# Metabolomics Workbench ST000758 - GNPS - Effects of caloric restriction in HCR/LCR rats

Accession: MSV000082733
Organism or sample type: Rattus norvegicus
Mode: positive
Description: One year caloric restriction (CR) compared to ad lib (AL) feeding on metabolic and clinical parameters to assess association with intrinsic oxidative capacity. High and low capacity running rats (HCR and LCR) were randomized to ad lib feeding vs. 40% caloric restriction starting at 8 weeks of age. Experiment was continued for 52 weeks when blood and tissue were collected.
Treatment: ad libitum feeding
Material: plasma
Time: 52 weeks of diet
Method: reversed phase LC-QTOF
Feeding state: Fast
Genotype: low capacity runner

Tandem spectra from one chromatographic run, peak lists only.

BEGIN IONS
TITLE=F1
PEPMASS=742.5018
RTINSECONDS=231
149.027 1
184.073 11
221.142 1
277.977 1
279.096 1
342.334 15
351.237 2
352.192 2
352.359 1
359.302 1
367.328 1
413.258 1
519.228 6
649.125 2
680.404 1
681.373 1
682.341 6
682.379 10
684.377 1
700.346 2
707.499 2
742.498 100
END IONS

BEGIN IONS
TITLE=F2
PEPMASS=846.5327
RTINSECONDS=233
184.072 25
621.406 3
650.399 4
828.551 100
843.813 3
END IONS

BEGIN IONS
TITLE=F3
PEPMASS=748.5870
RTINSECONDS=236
184.073 4
301.140 3
341.095 4
358.310 12
413.267 100
731.243 3
END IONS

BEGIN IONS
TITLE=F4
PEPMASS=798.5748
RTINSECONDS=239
149.023 11
167.033 3
184.073 20
261.149 2
279.159 5
391.285 58
780.554 100
798.565 64
END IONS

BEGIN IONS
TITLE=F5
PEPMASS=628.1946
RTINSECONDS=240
73.049 3
149.047 2
207.031 4
223.062 19
241.074 4
266.999 13
281.049 15
285.011 6
297.084 10
299.062 5
341.017 14
341.036 2
355.071 92
359.032 3
371.102 100
429.087 15
445.122 29
593.152 5
611.163 6
611.294 3
628.193 68
END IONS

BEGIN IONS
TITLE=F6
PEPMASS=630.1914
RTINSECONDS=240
223.065 18
225.059 13
266.996 14
268.980 12
281.050 12
297.078 12
299.081 8
341.011 9
343.008 16
355.070 53
356.072 35
357.067 73
369.353 7
371.101 35
372.093 15
372.110 16
373.099 68
429.085 8
447.115 38
595.144 14
613.176 15
630.194 100
END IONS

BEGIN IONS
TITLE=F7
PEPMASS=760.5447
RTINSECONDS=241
184.073 24
742.538 100
760.556 78
END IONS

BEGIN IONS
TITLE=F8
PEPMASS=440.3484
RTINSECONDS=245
88.118 3
89.061 4
107.069 18
149.025 7
151.079 8
163.077 3
214.952 2
247.067 3
277.945 4
303.291 100
309.242 3
369.265 4
405.192 3
405.283 3
405.333 6
405.365 13
423.296 5
423.318 9
423.342 33
423.367 4
423.391 5
440.350 62
END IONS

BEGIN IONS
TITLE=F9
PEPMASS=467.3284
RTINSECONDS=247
76.077 6
83.087 5
88.117 5
125.131 6
149.027 10
152.916 5
175.015 17
214.953 8
215.026 8
231.083 16
259.007 6
303.001 9
319.032 10
346.986 7
355.202 91
391.275 24
409.979 8
411.261 100
411.278 48
411.314 11
450.362 11
467.335 33
END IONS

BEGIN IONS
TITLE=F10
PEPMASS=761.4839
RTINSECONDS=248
179.106 4
203.143 2
219.174 81
688.397 3
743.543 4
744.455 11
761.485 100
END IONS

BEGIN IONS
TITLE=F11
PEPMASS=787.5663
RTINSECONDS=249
119.085 2
173.042 8
184.071 24
185.074 7
219.175 6
285.167 12
369.355 3
379.209 11
396.292 8
396.315 3
397.197 3
397.293 100
408.482 3
415.304 36
725.208 2
756.285 2
769.543 79
785.042 2
END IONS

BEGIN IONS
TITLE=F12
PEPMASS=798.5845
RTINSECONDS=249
113.132 2
149.023 19
167.034 7
184.073 9
261.148 4
279.160 8
391.284 100
408.311 3
780.550 38
END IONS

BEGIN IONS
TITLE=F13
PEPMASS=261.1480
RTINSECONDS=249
98.975 100
99.979 27
101.010 15
116.985 13
140.000 6
141.005 28
141.038 4
158.995 18
159.005 6
159.031 28
159.998 6
160.008 14
160.034 14
178.011 29
180.983 10
201.027 7
201.056 10
END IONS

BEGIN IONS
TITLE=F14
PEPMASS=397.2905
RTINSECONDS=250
57.069 5
59.062 1
81.068 2
109.102 1
113.130 3
135.080 5
149.023 30
150.025 5
155.029 20
173.043 28
256.963 4
274.977 7
285.163 4
285.173 16
294.911 5
303.180 5
338.977 8
380.221 5
397.295 100
END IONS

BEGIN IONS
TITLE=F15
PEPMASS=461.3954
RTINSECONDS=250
71.061 5
121.103 3
133.121 1
137.094 1
183.111 9
214.987 7
275.265 8
371.171 7
387.317 2
401.366 15
401.385 15
443.358 7
461.398 100
END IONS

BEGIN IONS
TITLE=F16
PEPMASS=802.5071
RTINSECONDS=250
59.062 4
184.075 5
185.075 1
237.164 1
392.287 2
393.293 2
411.271 1
742.558 2
784.528 2
784.577 34
802.518 100
END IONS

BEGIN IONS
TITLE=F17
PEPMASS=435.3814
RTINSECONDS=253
57.074 1
88.112 5
117.075 1
121.098 1
123.081 6
151.070 1
184.073 2
191.107 1
239.163 1
256.962 4
269.005 1
287.066 2
375.139 1
377.331 2
393.284 2
394.304 6
400.280 1
400.336 3
417.336 2
417.370 25
418.288 2
435.380 100
END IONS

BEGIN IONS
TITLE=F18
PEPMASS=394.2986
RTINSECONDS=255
59.062 3
71.091 3
89.058 2
133.084 3
149.021 14
150.026 17
151.029 18
152.029 9
167.036 1
168.037 5
169.037 9
170.041 1
195.124 15
195.136 2
334.118 1
377.324 19
394.300 100
END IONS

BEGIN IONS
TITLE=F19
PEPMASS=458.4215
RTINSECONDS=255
88.112 100
119.087 4
155.035 3
173.041 12
286.165 4
286.179 4
315.182 6
398.295 33
415.307 11
416.304 22
423.343 2
441.282 5
441.313 19
END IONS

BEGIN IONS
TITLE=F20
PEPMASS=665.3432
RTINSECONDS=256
119.084 8
131.084 2
133.070 11
173.155 4
233.175 4
235.145 2
235.151 6
237.164 16
279.119 15
411.168 8
413.185 7
413.210 3
429.177 7
441.198 6
500.950 1
531.282 5
545.260 5
605.401 3
607.436 5
630.486 5
656.486 3
665.344 100
END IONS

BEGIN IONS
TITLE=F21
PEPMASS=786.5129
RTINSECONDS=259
59.061 3
149.022 1
184.073 12
185.080 1
351.348 1
379.208 2
396.239 1
768.551 33
786.520 100
END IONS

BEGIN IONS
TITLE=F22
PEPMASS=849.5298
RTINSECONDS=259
163.111 2
184.073 18
185.076 2
219.173 5
459.322 3
514.213 4
608.262 23
664.326 9
720.367 2
720.393 4
831.568 100
END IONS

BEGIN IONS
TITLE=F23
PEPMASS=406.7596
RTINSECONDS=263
86.097 5
125.000 4
147.119 4
149.021 3
186.997 5
295.197 12
317.178 100
317.201 8
335.194 47
348.300 5
353.203 7
371.330 7
389.347 10
397.748 7
406.756 34
END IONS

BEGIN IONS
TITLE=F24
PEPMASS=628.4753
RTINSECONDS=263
104.106 9
133.064 6
135.080 9
135.122 5
177.091 54
267.001 18
281.048 13
355.065 31
355.080 16
355.215 27
369.355 11
371.098 68
415.243 14
445.110 11
467.357 7
485.349 17
569.364 100
587.416 5
593.431 11
611.429 60
611.457 21
611.482 17
END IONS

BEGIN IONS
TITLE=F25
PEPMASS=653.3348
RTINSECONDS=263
83.050 1
353.180 2
391.095 3
391.115 1
447.157 11
447.177 7
447.195 5
653.337 100
END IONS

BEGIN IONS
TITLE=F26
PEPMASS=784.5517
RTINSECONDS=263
184.073 28
766.537 100
766.588 3
784.555 87
END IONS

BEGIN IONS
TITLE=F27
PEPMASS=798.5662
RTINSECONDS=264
149.023 7
167.033 3
184.073 18
279.159 3
391.283 42
739.480 3
780.552 100
798.559 56
END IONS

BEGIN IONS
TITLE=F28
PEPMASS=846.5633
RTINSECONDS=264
184.074 14
663.487 5
786.471 1
787.482 7
828.553 65
846.559 100
END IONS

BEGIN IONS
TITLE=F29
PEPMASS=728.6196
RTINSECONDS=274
113.132 4
149.023 36
167.034 11
261.147 5
279.161 12
391.284 100
728.617 2
END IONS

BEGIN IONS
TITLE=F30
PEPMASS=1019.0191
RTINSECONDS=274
343.349 4
344.350 100
681.684 79
1019.018 16
END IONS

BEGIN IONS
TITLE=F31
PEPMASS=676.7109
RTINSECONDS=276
303.305 5
304.309 5
321.317 12
322.321 11
338.343 100
339.347 100
END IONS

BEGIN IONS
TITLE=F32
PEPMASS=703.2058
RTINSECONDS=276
223.063 3
267.000 6
281.054 6
282.054 8
298.082 4
315.090 5
339.341 4
341.019 10
342.014 12
355.074 20
356.065 8
356.077 12
371.100 23
372.103 31
429.080 10
430.090 20
445.131 6
446.126 10
643.295 100
661.306 14
668.200 11
703.215 73
END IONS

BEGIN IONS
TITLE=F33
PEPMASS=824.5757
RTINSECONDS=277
184.074 21
806.571 100
824.581 59
END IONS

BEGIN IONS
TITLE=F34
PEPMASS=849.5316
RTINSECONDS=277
184.074 17
185.079 2
219.176 2
786.499 2
806.564 2
831.573 100
END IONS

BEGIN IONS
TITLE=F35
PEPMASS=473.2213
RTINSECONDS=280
147.021 11
147.117 4
165.031 5
210.992 3
229.002 5
305.034 6
335.177 2
361.097 13
361.194 4
417.159 100
473.221 41
END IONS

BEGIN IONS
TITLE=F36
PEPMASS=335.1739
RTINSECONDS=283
57.079 1
141.066 8
149.023 5
215.136 3
223.050 15
241.162 5
256.972 11
271.202 17
279.120 21
335.176 100
END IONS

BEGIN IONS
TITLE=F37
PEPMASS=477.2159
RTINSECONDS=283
57.072 3
147.016 3
147.115 3
159.079 3
187.112 3
193.039 2
213.165 3
215.144 10
223.051 18
243.172 4
271.205 16
279.115 22
305.031 18
335.177 46
361.097 30
417.158 100
435.169 2
477.217 4
END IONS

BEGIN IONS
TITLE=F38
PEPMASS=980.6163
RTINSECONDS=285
343.158 2
360.316 3
565.282 3
621.318 19
622.324 3
638.331 9
638.354 4
643.289 100
920.451 5
950.430 69
950.938 19
951.425 6
951.451 2
971.948 2
980.630 32
END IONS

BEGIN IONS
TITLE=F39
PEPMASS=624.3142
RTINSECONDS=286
223.051 2
224.055 1
225.055 1
272.209 2
273.212 1
279.114 1
280.118 2
281.121 2
336.182 2
337.180 2
369.350 1
398.061 1
435.164 1
454.131 1
455.126 3
456.131 3
510.192 2
511.193 10
512.196 14
567.259 4
568.257 13
624.320 100
END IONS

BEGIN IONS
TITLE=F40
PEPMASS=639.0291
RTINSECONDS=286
215.143 2
223.052 8
224.055 3
271.206 6
272.209 5
279.115 8
280.118 5
335.177 9
336.181 8
397.060 3
453.123 11
454.127 10
509.186 31
510.189 34
565.248 17
566.251 34
620.317 2
621.310 35
622.313 100
END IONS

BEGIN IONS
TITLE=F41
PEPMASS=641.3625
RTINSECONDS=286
455.128 3
456.130 3
510.189 3
511.192 11
512.194 16
567.254 5
568.258 16
623.316 5
624.320 100
END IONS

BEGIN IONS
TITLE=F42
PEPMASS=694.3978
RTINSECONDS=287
73.073 1
74.098 12
155.013 1
271.196 1
297.127 1
509.178 1
548.315 1
579.536 17
621.310 14
641.499 1
659.528 1
694.399 100
END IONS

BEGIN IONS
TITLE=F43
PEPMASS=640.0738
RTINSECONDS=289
223.052 3
224.055 2
272.209 2
279.115 3
280.118 3
335.177 3
336.181 4
337.184 3
454.126 5
455.130 5
509.185 4
510.189 17
511.192 23
566.252 9
567.255 23
622.314 19
623.316 100
END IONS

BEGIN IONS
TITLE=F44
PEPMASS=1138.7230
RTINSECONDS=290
509.185 3
565.248 5
621.310 100
638.336 51
1138.721 19
END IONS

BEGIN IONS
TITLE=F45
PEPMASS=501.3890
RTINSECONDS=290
102.131 3
149.130 2
161.132 5
203.176 5
229.184 3
320.940 6
369.352 100
441.295 11
483.316 4
501.393 15
END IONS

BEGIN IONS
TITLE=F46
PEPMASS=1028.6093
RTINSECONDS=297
149.023 4
279.158 2
391.283 28
509.185 2
565.245 6
621.309 100
638.336 33
1028.614 21
END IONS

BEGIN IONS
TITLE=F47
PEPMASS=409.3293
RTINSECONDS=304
71.088 3
113.133 3
149.024 100
150.027 48
167.034 16
168.039 7
262.154 5
279.155 5
280.165 9
392.289 82
END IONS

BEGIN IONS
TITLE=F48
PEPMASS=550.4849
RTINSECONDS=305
88.075 9
88.114 86
181.044 8
221.081 8
318.101 13
335.119 14
336.124 7
438.201 8
446.335 12
447.226 8
468.399 8
490.242 4
490.269 17
494.253 28
532.369 13
533.367 9
533.382 13
550.480 100
END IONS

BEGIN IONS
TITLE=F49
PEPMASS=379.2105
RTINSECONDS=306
71.086 4
112.925 2
149.024 60
172.942 9
196.941 16
214.955 100
232.958 7
256.965 25
257.008 4
258.973 34
276.972 15
END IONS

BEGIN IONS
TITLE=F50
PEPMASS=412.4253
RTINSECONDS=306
59.061 23
69.068 13
88.114 6
100.116 6
119.064 2
149.026 7
151.027 7
166.947 5
325.296 7
377.195 27
395.296 12
395.386 100
412.424 25
END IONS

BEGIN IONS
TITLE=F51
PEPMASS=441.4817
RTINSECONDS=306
59.064 26
88.113 100
111.048 11
172.945 21
214.959 10
321.213 22
364.196 54
406.231 28
411.755 57
423.373 70
441.478 95
END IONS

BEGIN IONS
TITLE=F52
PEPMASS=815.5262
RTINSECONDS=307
184.072 31
195.034 5
217.165 4
219.178 46
353.235 15
413.263 35
658.400 6
728.519 5
797.580 100
798.499 25
798.527 13
815.531 86
END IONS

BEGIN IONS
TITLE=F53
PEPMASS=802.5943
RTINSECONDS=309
184.073 20
784.584 100
802.595 46
END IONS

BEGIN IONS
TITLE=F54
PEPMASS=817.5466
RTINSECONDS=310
163.111 5
179.104 1
184.076 1
219.174 13
364.184 2
470.226 6
526.291 5
576.268 13
632.331 22
688.393 55
726.439 1
744.459 18
757.556 2
799.591 4
800.515 9
817.542 100
END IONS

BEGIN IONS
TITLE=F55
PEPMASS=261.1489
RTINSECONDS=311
98.976 100
99.979 27
116.985 13
140.001 34
141.007 36
158.990 6
159.001 2
159.999 39
160.032 5
177.011 11
185.173 8
226.145 12
END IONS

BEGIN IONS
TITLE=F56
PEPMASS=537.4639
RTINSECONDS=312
59.063 15
71.088 2
108.048 3
121.106 3
135.115 5
152.036 20
161.133 6
165.168 3
189.163 4
203.178 2
281.052 3
359.203 6
369.351 100
370.343 6
393.332 3
461.410 5
506.364 7
519.329 5
520.379 58
537.465 64
END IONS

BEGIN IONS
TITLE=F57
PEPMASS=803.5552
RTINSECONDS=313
184.073 19
185.076 3
413.268 2
785.588 100
END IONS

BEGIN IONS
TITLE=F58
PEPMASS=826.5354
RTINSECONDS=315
184.073 18
808.585 100
END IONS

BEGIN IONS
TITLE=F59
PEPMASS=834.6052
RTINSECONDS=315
179.107 11
184.073 45
217.161 6
219.173 33
220.178 15
235.170 12
564.336 6
565.344 14
649.326 8
649.528 7
650.519 5
651.502 30
651.553 11
705.393 9
774.520 7
775.494 94
783.518 11
800.500 7
816.591 100
817.519 18
END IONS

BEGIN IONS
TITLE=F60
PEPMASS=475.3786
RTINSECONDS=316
69.075 5
151.076 14
163.079 6
177.093 10
191.110 9
205.125 7
345.277 12
359.294 6
363.167 34
363.185 12
397.348 13
414.959 15
415.353 71
475.381 100
END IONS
